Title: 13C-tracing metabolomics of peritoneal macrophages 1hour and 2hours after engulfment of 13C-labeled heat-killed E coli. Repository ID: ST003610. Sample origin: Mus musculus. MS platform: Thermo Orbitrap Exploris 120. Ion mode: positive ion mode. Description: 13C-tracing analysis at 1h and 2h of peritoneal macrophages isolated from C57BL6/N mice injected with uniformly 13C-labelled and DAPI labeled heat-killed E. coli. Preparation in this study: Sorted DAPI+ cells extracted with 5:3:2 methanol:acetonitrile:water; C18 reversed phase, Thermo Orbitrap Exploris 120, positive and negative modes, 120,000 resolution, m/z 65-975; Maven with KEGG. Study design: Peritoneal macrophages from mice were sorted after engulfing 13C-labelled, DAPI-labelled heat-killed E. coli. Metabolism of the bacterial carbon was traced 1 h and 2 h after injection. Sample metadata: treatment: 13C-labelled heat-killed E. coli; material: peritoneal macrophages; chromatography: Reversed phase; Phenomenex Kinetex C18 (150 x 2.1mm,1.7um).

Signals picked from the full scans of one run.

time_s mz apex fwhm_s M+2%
277 154.990 1.2e6 7 -
279 98.512 1.2e7 2 -
279 89.507 7.2e6 1 -
279 89.507 6.7e6 1 -
280 111.020 1.6e6 8 -
280 99.512 2.5e6 2 -
280 84.081 1.3e6 6 -
281 89.507 6.9e6 2 -
281 90.526 2.0e6 3 -
281 99.512 1.9e6 2 -
282 110.020 2.9e6 2 -
282 89.507 6.5e6 2 -
284 89.507 6.6e6 2 -
284 90.526 2.0e6 1 -
284 110.020 2.8e6 4 -
284 141.959 1.9e6 5 -
284 99.513 1.9e6 1 -
284 98.512 9.9e6 1 -
284 89.507 6.1e6 4 -
285 89.507 5.8e6 2 -
285 98.512 1.0e7 2 -
286 90.526 2.0e6 3 -
287 113.964 1.7e6 3 -
287 98.512 9.5e6 2 -
287 99.512 1.8e6 1 -
288 89.507 5.2e6 2 -
288 110.020 2.3e6 5 -
289 98.512 9.5e6 3 -
290 90.526 1.9e6 1 -
290 141.959 1.8e6 4 -
290 113.964 1.5e6 3 -
290 84.081 1.5e6 5 -
290 98.512 8.9e6 1 -
291 89.507 4.9e6 1 -
291 98.512 9.4e6 2 -
293 89.507 4.8e6 1 -
294 84.081 1.5e6 3 -
294 141.959 1.7e6 1 -
294 89.507 5.2e6 4 -
294 110.020 2.0e6 3 -
295 89.507 4.7e6 2 -
296 98.512 8.2e6 1 -
297 99.512 1.7e6 4 -
297 110.020 1.9e6 2 -
297 84.081 1.5e6 3 -
298 89.507 4.8e6 3 -
299 89.507 4.5e6 1 -
299 84.081 1.5e6 2 -
299 99.513 1.4e6 1 -
